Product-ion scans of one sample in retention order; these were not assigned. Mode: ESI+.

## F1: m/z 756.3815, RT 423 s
{"MZ": [88.0761,89.0808,756.3915],
 "RelativeIntensity": [100,5,32]}

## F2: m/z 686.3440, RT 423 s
{"MZ": [105.0340,173.0957,173.1313,213.1262,223.1472,241.1574,251.1786,269.1885,279.1737,280.1764,297.1848,298.1870,311.1994,315.1945,339.1939,357.2057,357.2395,367.2253,385.2358,401.2101,419.2213,420.2234,427.2475,461.2314,507.2729,549.2823,609.3074,610.3099],
 "RelativeIntensity": [59,9,7,7,10,7,21,24,62,14,86,16,10,12,11,12,9,14,12,11,26,8,9,8,9,9,100,36]}

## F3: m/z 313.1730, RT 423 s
{"MZ": [121.0999,123.0780,135.0801,145.1007,159.0784,161.0964,163.1131,171.0803,171.1150,173.0917,173.1308,183.1154,197.1317,199.1107,207.1184,211.1106,217.1238,225.1264,235.1082,249.1601,253.1208,257.1147,267.1743,277.1591,285.1812,295.1662,295.2128,296.1703],
 "RelativeIntensity": [12,27,12,12,15,13,13,14,21,16,13,14,18,19,33,28,12,36,17,17,26,12,60,19,31,100,13,18]}

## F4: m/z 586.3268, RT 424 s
{"MZ": [105.0327,107.0480,121.1013,147.1128,199.1407,203.1020,225.1277,225.1572,253.1957,271.2031,281.1898,282.1953,295.1711,299.1998,300.2016,313.1809,313.2115,314.1782,317.2108,335.1635,387.2537,395.1829,405.2630,447.2733,448.2759,519.2685,551.2952,552.3005],
 "RelativeIntensity": [33,10,8,8,8,7,7,12,27,22,53,10,8,100,19,14,9,10,16,7,15,16,7,15,8,10,17,7]}

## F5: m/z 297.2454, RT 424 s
{"MZ": [150.0915,151.0940,168.1018,169.1033],
 "RelativeIntensity": [100,15,46,8]}

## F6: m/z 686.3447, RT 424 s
{"MZ": [105.0342,173.0951,213.1266,223.1475,251.1792,269.1900,279.1746,280.1766,297.1851,298.1875,311.2002,315.1951,339.1957,357.2062,357.2405,367.2268,385.2367,401.2112,419.2218,420.2232,427.2463,445.2571,461.2326,507.2750,549.2838,609.3090,610.3118,611.3141],
 "RelativeIntensity": [43,6,5,7,14,16,45,10,62,12,8,9,8,10,6,10,9,9,21,6,7,5,6,8,8,100,39,6]}

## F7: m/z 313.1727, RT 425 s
{"MZ": [105.0692,119.0849,123.0444,123.0781,145.0991,173.1278,183.1163,189.1262,197.0956,197.1306,199.1098,201.0913,207.1138,209.1300,211.1115,217.1192,225.1269,235.1098,239.1761,249.1643,253.1219,255.1440,257.1166,267.1752,277.1620,285.1829,295.1687,296.1725],
 "RelativeIntensity": [16,14,20,23,17,15,19,16,14,18,28,19,19,22,20,22,48,14,18,22,22,25,15,64,28,33,100,22]}

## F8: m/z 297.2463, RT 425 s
{"MZ": [95.0877,150.0909,151.0926,168.1019,169.1049],
 "RelativeIntensity": [5,100,11,56,8]}

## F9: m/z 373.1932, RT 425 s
{"MZ": [109.1011,113.1319,121.1010,137.0974,159.0783,161.0969,165.0925,171.0804,183.1014,184.1048,187.1120,189.0881,199.1082,201.1138,225.1078,227.1430,243.1260,253.1223,267.1721,277.1556,285.1836,295.1675,295.2249,296.1730,313.1790,314.1808,355.2458],
 "RelativeIntensity": [7,5,4,9,6,12,7,4,100,13,5,16,6,16,4,8,8,10,9,8,7,44,12,7,85,19,5]}

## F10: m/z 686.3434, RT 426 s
{"MZ": [105.0338,173.0956,223.1473,241.1565,251.1798,269.1887,279.1736,280.1774,297.1846,298.1874,311.1998,315.1949,339.1959,357.2041,357.2411,367.2257,385.2357,401.2117,419.2202,420.2228,427.2478,445.2591,461.2305,507.2732,549.2849,609.3073,610.3100,611.3132],
 "RelativeIntensity": [38,7,7,5,14,15,46,10,56,13,7,9,8,8,6,11,8,8,19,6,7,5,5,7,6,100,29,5]}

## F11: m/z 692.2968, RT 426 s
{"MZ": [105.0340,106.0380,109.1011,161.0964,173.0957,173.1272,269.1914,279.1701,280.1775,297.1859,298.1947,299.1881,300.1911,353.1723,547.2943,612.3198,613.3182,689.3792],
 "RelativeIntensity": [100,8,13,8,14,9,12,21,13,37,22,8,8,11,12,16,15,8]}

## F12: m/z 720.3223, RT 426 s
{"MZ": [105.0335,106.0371,173.0967,213.1311,223.1484,241.1537,251.1761,269.1887,279.1732,280.1776,297.1834,298.1858,311.1980,315.1955,339.1922,340.1897,357.2060,358.2078,401.2109,419.2209,420.2254,461.2291,479.2390,521.2625,601.2844,643.2914,644.2917,645.2878],
 "RelativeIntensity": [86,10,8,8,9,8,21,23,61,13,76,16,8,9,20,7,36,7,17,13,7,23,15,8,7,100,46,8]}

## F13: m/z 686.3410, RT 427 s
{"MZ": [105.0338,173.0959,173.1320,213.1270,223.1463,251.1780,269.1893,279.1736,280.1769,297.1843,298.1870,311.1987,315.1935,339.1942,357.2061,357.2390,367.2246,385.2357,401.2089,419.2212,420.2224,427.2461,461.2293,507.2718,549.2834,609.3062,610.3090,611.3133],
 "RelativeIntensity": [63,9,7,7,12,24,23,72,14,89,20,10,12,11,14,10,14,13,12,28,8,10,8,9,9,100,39,9]}

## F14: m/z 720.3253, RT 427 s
{"MZ": [105.0339,106.0389,171.1178,173.0965,173.1317,251.1773,269.1858,279.1739,280.1732,297.1847,298.1844,311.1964,339.1952,340.1938,357.2061,358.2093,365.1383,401.2087,419.2187,461.2299,479.2399,480.2401,521.2500,601.2745,643.2870,644.2918,645.2960,720.3317],
 "RelativeIntensity": [64,6,5,5,6,12,16,53,12,55,13,9,18,6,26,8,5,11,12,10,15,5,5,5,100,51,7,29]}

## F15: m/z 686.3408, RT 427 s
{"MZ": [105.0337,173.0954,173.1317,213.1271,223.1475,251.1778,269.1884,279.1731,280.1761,297.1842,298.1869,311.1996,315.1949,339.1942,357.2049,357.2376,367.2263,385.2355,401.2093,419.2198,420.2226,427.2456,461.2318,507.2759,549.2831,609.3052,610.3095,611.3090],
 "RelativeIntensity": [65,10,8,7,11,25,24,74,16,94,19,10,14,12,13,9,16,13,11,28,8,9,7,9,9,100,39,10]}

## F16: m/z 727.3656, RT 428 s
{"MZ": [96.1247,123.0809,123.1184,163.1468,250.1533,279.0155,280.1660,295.1742,297.1870,297.2212,298.1891,307.2294,314.1815,365.2100,379.1695,411.2091,420.2015,420.2375,421.2181,519.2694,622.2931,624.3510,652.3444,665.3503,670.3726,712.4058,725.2950,725.4134],
 "RelativeIntensity": [20,18,18,18,18,21,25,41,27,22,38,17,18,19,23,19,22,24,26,22,19,21,29,34,20,23,100,21]}

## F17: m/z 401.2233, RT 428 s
{"MZ": [147.0777,159.0801,161.0939,187.1128,189.0911,199.1106,201.1327,211.1117,227.1432,253.1213,267.1741,277.1580,285.1842,295.1696,296.1728,313.1797,314.1821,315.1872,365.2138,383.2196],
 "RelativeIntensity": [4,7,9,5,13,5,4,5,5,6,14,15,8,79,11,100,21,4,15,13]}

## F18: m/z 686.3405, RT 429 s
{"MZ": [105.0338,173.0950,173.1320,213.1263,223.1473,251.1784,269.1897,279.1740,280.1768,297.1844,298.1882,311.1991,315.1936,339.1945,357.2038,357.2406,367.2256,385.2368,401.2110,419.2208,420.2238,427.2480,461.2327,507.2749,549.2855,609.3068,610.3090,611.3127],
 "RelativeIntensity": [62,7,6,6,10,22,22,64,14,82,17,9,12,12,13,9,13,12,10,27,6,8,6,8,10,100,39,8]}

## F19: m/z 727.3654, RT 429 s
{"MZ": [81.0719,107.0856,126.1054,135.0056,136.0612,137.1369,172.1225,174.1274,195.1175,212.1343,269.1917,270.3098,277.1672,279.1801,280.1740,297.1881,298.2540,353.1644,359.2137,373.2166,376.2066,403.2117,420.2075,421.2296,547.2971,548.3022,668.2448,712.3539],
 "RelativeIntensity": [31,39,39,34,42,29,52,33,34,38,51,100,48,41,43,92,29,43,37,32,30,36,29,41,42,55,29,83]}

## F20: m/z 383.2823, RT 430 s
{"MZ": [166.1211,167.1057,176.1055,194.1169,195.1192,212.1278,213.1317,254.1369,324.2516],
 "RelativeIntensity": [4,16,22,86,14,100,15,15,15]}

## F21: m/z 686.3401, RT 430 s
{"MZ": [105.0340,173.1314,213.1265,223.1473,251.1786,269.1899,279.1734,280.1772,297.1844,298.1877,311.1998,315.1946,339.1943,357.2061,357.2365,367.2271,385.2356,401.2097,419.2221,420.2242,427.2476,445.2569,461.2333,507.2757,549.2839,609.3057,610.3096,611.3076],
 "RelativeIntensity": [61,8,7,9,23,21,62,13,89,17,9,12,11,14,12,13,11,9,29,7,8,7,8,8,8,100,37,7]}

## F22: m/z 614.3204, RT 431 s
{"MZ": [88.0763,105.0336,145.1015,159.1138,173.0952,175.1102,203.1069,225.1247,225.1617,239.1449,253.1954,271.2036,281.1888,282.1911,295.1673,299.2002,300.2036,313.2143,335.1619,353.1752,355.2246,373.2360,403.2303,415.2479,423.2151,537.2849,538.2830,547.3040],
 "RelativeIntensity": [11,43,10,6,6,8,6,8,15,6,32,19,90,20,7,100,20,7,11,6,7,7,6,12,25,53,15,9]}

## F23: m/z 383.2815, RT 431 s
{"MZ": [148.1121,149.0963,167.1068,176.1063,194.1174,195.1216,212.1279,213.1310,254.1395,324.2518,366.2614],
 "RelativeIntensity": [5,6,13,22,100,13,96,10,19,14,5]}

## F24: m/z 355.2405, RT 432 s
{"MZ": [109.1030,137.0979,165.0922,183.1003,184.1038,201.1098,270.3137],
 "RelativeIntensity": [4,11,12,100,8,17,6]}

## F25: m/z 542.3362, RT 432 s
{"MZ": [107.0497,171.1162,175.0748,177.1266,199.1116,211.1107,219.1376,225.1261,227.1061,237.1259,239.1060,239.1777,245.1157,249.1643,253.1216,255.1363,257.1167,265.1577,267.1737,268.1773,277.1575,283.1675,285.1843,295.1687,296.1719,313.1792,314.1820,489.2993],
 "RelativeIntensity": [12,8,14,45,9,11,7,11,16,7,10,8,9,10,8,12,10,9,54,10,17,11,20,90,19,100,23,10]}

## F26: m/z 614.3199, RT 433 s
{"MZ": [88.0765,105.0338,133.0993,145.1008,159.1152,173.1309,175.1102,175.1478,203.1052,225.1290,225.1629,239.1422,243.1395,253.1948,254.1979,271.2057,281.1884,282.1917,299.2003,300.2017,313.2124,335.1588,355.2252,373.2350,415.2524,423.2126,537.2855,538.2899],
 "RelativeIntensity": [19,55,7,8,6,9,9,7,7,9,16,7,7,31,8,24,95,20,100,18,7,8,9,10,14,22,56,17]}

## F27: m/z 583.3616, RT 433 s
{"MZ": [107.0486,131.0463,133.0655,147.0820,171.0827,171.1094,175.1149,177.1283,199.1182,239.0989,239.1530,253.1557,265.1541,267.1706,277.1558,283.1617,295.1697,295.2132,299.1947,302.2100,311.1685,312.1680,313.1812,338.1659,356.1828,371.1865,372.1981,373.1963],
 "RelativeIntensity": [10,9,12,8,11,8,19,15,8,13,11,9,10,38,13,9,100,9,9,25,8,12,73,11,14,12,20,17]}

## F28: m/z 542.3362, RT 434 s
{"MZ": [107.0495,171.1160,175.0753,177.1273,199.1112,211.1109,217.1228,225.1269,227.1061,239.1057,239.1801,245.1165,249.1638,253.1201,255.1375,257.1154,265.1572,267.1738,268.1764,271.1326,277.1574,283.1689,285.1840,295.1688,296.1709,313.1796,314.1822,489.2990],
 "RelativeIntensity": [15,10,16,45,9,11,8,11,18,9,9,10,11,7,10,11,10,56,11,7,17,11,23,95,20,100,24,11]}

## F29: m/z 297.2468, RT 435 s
{"MZ": [150.0910,151.0941,168.1017,169.1060],
 "RelativeIntensity": [100,10,53,5]}

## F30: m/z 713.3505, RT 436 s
{"MZ": [88.0763,106.0285,124.0395,125.0445,131.0510,171.1156,223.1522,251.1780,269.1908,279.1726,280.1779,293.1962,297.1846,298.1894,315.1989,339.1956,413.2323,420.2143,421.2280,438.2316,462.2271,480.2437,481.2374,592.3295,610.3376,611.3389,652.3520,653.3546],
 "RelativeIntensity": [10,14,100,15,10,10,18,39,24,95,21,11,73,30,11,14,14,34,9,37,13,18,9,10,33,19,35,20]}

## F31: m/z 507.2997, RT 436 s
{"MZ": [107.0501,115.0728,116.0816,135.0806,139.1118,140.1143,175.1162,177.1283,178.1297,193.1216,209.1349,211.1108,225.1235,237.1269,253.1227,267.1748,268.1767,271.1398,275.2328,277.1553,285.1820,295.1690,296.1690,296.1981,313.1781,314.1823,351.1912,489.2976],
 "RelativeIntensity": [31,13,7,8,27,6,5,100,22,12,7,6,6,10,12,28,12,6,6,12,22,54,17,8,44,14,11,12]}

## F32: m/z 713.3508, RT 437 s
{"MZ": [106.0293,124.0389,173.0951,209.1319,223.1493,227.1398,239.1414,251.1797,252.1811,253.1562,269.1863,279.1737,280.1782,297.1833,298.1886,357.2103,402.2065,413.2363,420.2145,421.2212,438.2237,439.2261,462.2266,480.2353,610.3361,611.3378,652.3505,653.3589],
 "RelativeIntensity": [27,93,9,10,10,8,13,31,8,8,24,72,16,100,17,9,12,11,34,13,23,9,8,38,33,11,35,13]}

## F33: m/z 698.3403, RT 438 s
{"MZ": [83.0495,105.0334,173.0987,173.1322,213.1234,241.1244,251.1794,261.1621,269.1883,279.1736,280.1753,297.1845,298.1848,311.2016,315.1989,339.1927,357.2052,369.2411,379.2241,397.2386,401.2079,419.2202,461.2337,519.2850,621.3053,622.3109,623.3121,698.3492],
 "RelativeIntensity": [30,51,6,6,6,5,19,7,24,57,11,69,17,8,8,8,9,5,7,6,8,25,12,6,100,39,7,29]}

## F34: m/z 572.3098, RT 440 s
{"MZ": [89.0594,97.0667,105.0336,106.0380,119.0845,133.0857,133.1037,159.1144,175.1478,177.1121,183.1166,243.1382,253.1912,271.2038,281.1886,282.1945,295.1678,299.1997,300.2008,308.1476,313.1715,345.2434,371.2255,373.2364,421.2387,495.2735,496.2800,570.4487],
 "RelativeIntensity": [10,10,54,10,12,13,12,9,12,9,8,10,18,43,46,10,34,94,15,27,10,9,17,9,10,100,27,12]}

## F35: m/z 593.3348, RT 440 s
{"MZ": [97.0651,159.0801,161.0957,189.0920,199.1118,211.1122,225.1267,253.1219,267.1741,277.1591,295.1677,296.1731,313.1791,314.1831,365.2131,383.2223,401.2315,402.2308],
 "RelativeIntensity": [12,5,5,5,5,7,8,5,14,15,100,21,65,11,7,6,34,7]}

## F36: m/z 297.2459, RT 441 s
{"MZ": [150.0911,151.0936,168.1007,169.1048,278.1625],
 "RelativeIntensity": [100,4,67,7,8]}

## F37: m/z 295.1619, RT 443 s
{"MZ": [145.0962,150.0906,159.0781,168.1033,171.1166,193.1003,195.1140,207.1159,209.0964,209.1301,211.1095,221.1257,222.1347,225.1231,235.1104,236.1514,237.1212,249.1349,249.1614,250.1473,251.1428,253.1190,253.1504,262.1313,264.1422,265.1565,267.1744,277.1589],
 "RelativeIntensity": [28,100,20,33,22,23,34,28,29,26,22,45,20,65,24,33,21,20,75,16,40,17,19,19,20,43,65,100]}

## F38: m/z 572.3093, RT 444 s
{"MZ": [89.0591,105.0334,119.0859,133.0852,145.1021,173.1335,175.1084,175.1501,177.1130,183.1152,225.1623,253.1964,271.2041,272.2076,281.1895,282.1932,295.1682,299.2011,300.2038,308.1484,313.1814,371.2268,372.2304,373.2330,421.2355,495.2751,496.2719,570.4581],
 "RelativeIntensity": [11,41,12,14,9,12,8,10,12,9,8,18,31,9,40,11,21,85,19,9,8,27,7,9,10,100,30,11]}

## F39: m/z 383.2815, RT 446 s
{"MZ": [148.1115,167.1062,173.0957,176.1061,194.1168,195.1177,212.1279,213.1311,254.1369,255.1357,279.1662,297.1839,298.1857,324.2512,366.2660,367.2205],
 "RelativeIntensity": [4,12,5,21,100,13,98,10,20,8,6,69,6,13,7,8]}

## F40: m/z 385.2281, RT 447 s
{"MZ": [173.0962,176.1086,194.1172,195.1178,212.1259,213.1294,254.1355,255.1404,269.1870,279.1748,297.1833,298.1887,324.2543,367.2281],
 "RelativeIntensity": [14,9,43,9,40,6,6,8,6,13,100,20,6,8]}

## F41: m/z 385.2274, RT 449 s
{"MZ": [167.1081,173.0950,175.1082,194.1169,195.1207,212.1275,213.1278,255.1432,269.1861,279.1724,297.1824,297.2338,298.1892,367.2252],
 "RelativeIntensity": [4,9,4,26,5,23,5,4,5,7,100,4,25,9]}

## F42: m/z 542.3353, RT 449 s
{"MZ": [107.0486,171.1150,175.0744,177.1262,187.1092,199.1113,211.1101,217.1209,225.1269,227.1053,237.1292,239.1076,239.1788,245.1153,253.1210,255.1378,257.1170,265.1556,267.1722,277.1581,283.1666,285.1840,295.1683,296.1701,313.1776,314.1817,471.2845,489.2955],
 "RelativeIntensity": [13,9,9,50,7,7,9,7,9,17,7,8,7,9,8,10,9,8,45,17,8,20,93,18,100,21,9,9]}

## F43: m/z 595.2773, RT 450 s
{"MZ": [97.0643,105.0335,147.0772,161.0962,181.0899,189.0952,211.1012,215.1111,224.1505,252.1764,269.1829,271.1287,277.1566,279.1795,279.2177,280.1787,281.1879,295.1708,296.1694,296.1775,297.1823,299.1959,313.1814,314.1868,315.1861,401.2274,413.2250,419.2145],
 "RelativeIntensity": [26,41,17,31,14,14,11,10,13,13,11,13,12,84,11,43,15,100,21,25,46,11,33,20,10,53,11,10]}

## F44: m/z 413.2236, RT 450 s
{"MZ": [83.0505,87.0433,119.0875,121.1060,173.1060,190.0987,197.0964,210.1162,228.1232,240.1916,248.8781,249.1566,251.1804,257.0638,277.1587,287.1366,288.1449,292.1362,295.1604,295.2124,296.1686,297.1772,311.2562,319.2734,353.1746,354.2712,371.1844,397.2297],
 "RelativeIntensity": [100,18,32,17,25,17,20,23,18,22,18,25,57,20,24,79,15,18,25,20,49,19,16,15,27,21,16,21]}

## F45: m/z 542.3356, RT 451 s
{"MZ": [107.0498,171.1162,175.0743,177.1272,187.0764,211.1086,217.1200,225.1291,227.1046,231.1021,237.1237,239.1053,245.1154,249.1617,253.1176,255.1367,257.1143,265.1588,267.1736,268.1753,277.1560,283.1655,285.1846,295.1685,296.1715,313.1790,314.1827,489.3011],
 "RelativeIntensity": [9,8,10,41,5,7,7,9,12,6,7,9,9,9,7,8,6,8,42,9,16,9,18,85,12,100,23,7]}

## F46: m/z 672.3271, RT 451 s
{"MZ": [105.0339,173.1313,209.1322,223.1472,237.1262,251.1787,252.1808,261.1629,269.1890,279.1739,280.1771,297.1844,298.1874,311.1994,315.1944,339.1945,343.2247,353.2106,357.2049,371.2212,401.2106,413.2322,414.2353,431.2427,473.2530,535.2690,536.2709,595.2893],
 "RelativeIntensity": [24,6,7,10,5,31,6,7,20,100,22,70,15,7,10,19,6,17,6,14,6,39,11,9,7,19,7,9]}

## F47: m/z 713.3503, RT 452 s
{"MZ": [105.0389,106.0295,124.0353,161.0962,209.1372,211.1113,215.1490,223.1628,251.1812,269.1878,279.1724,280.1792,297.1849,298.1902,315.1975,325.2178,339.1981,353.2097,371.2182,413.2314,431.2357,466.2334,473.2510,533.2892,535.2651,595.2810,595.3387,596.2754],
 "RelativeIntensity": [34,7,8,6,11,8,7,7,24,40,80,8,100,8,24,7,15,10,14,38,16,9,10,7,14,18,7,11]}

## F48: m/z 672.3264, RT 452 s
{"MZ": [105.0339,173.1318,209.1316,223.1469,237.1266,251.1783,252.1811,261.1624,269.1892,279.1739,280.1767,297.1840,298.1866,311.2007,315.1936,339.1942,343.2261,353.2097,357.2050,371.2203,401.2103,413.2302,414.2343,431.2424,473.2496,535.2659,536.2740,595.2899],
 "RelativeIntensity": [26,5,7,9,5,32,6,8,20,100,21,73,15,7,10,17,5,15,7,12,7,35,9,8,6,16,5,9]}

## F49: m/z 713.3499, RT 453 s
{"MZ": [105.0328,124.0397,133.0987,145.1012,225.1573,251.1832,268.1720,269.1898,279.1726,280.1747,287.1958,297.1816,298.1813,339.1833,344.2302,357.2293,401.2097,413.2286,420.2254,466.2483,510.4097,535.2511,589.3068,590.3019,595.3016,615.3315,638.2950,711.3753],
 "RelativeIntensity": [15,9,15,8,11,11,13,23,100,21,9,50,13,19,10,14,13,28,8,13,9,15,18,11,31,9,9,9]}

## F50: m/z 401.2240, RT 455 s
{"MZ": [161.0951,171.0789,173.0958,189.0897,199.1108,211.1108,225.1273,227.1416,267.1723,277.1570,285.1825,295.1679,296.1720,313.1793,314.1811,365.2092,383.2188],
 "RelativeIntensity": [8,5,4,13,7,10,4,6,11,11,5,71,16,100,24,13,13]}

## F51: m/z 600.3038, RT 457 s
{"MZ": [105.0344,157.0972,161.1322,173.0935,183.1179,187.1109,197.1285,211.1100,211.1439,225.1246,225.1603,239.1423,253.1945,254.1954,263.1781,267.1748,271.2018,281.1884,282.1949,283.1899,285.1814,295.1653,295.2026,299.1994,300.2012,341.2044,359.2238,401.2304],
 "RelativeIntensity": [22,5,7,8,6,5,5,5,5,12,9,8,36,6,5,13,9,100,21,5,18,5,5,46,8,12,6,10]}

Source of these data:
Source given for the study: eudicotyledons
Acquired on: Maxis II q-TOF
Preparation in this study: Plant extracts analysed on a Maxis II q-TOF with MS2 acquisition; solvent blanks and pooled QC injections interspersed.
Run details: material: stem
Dataset: Various plant parts
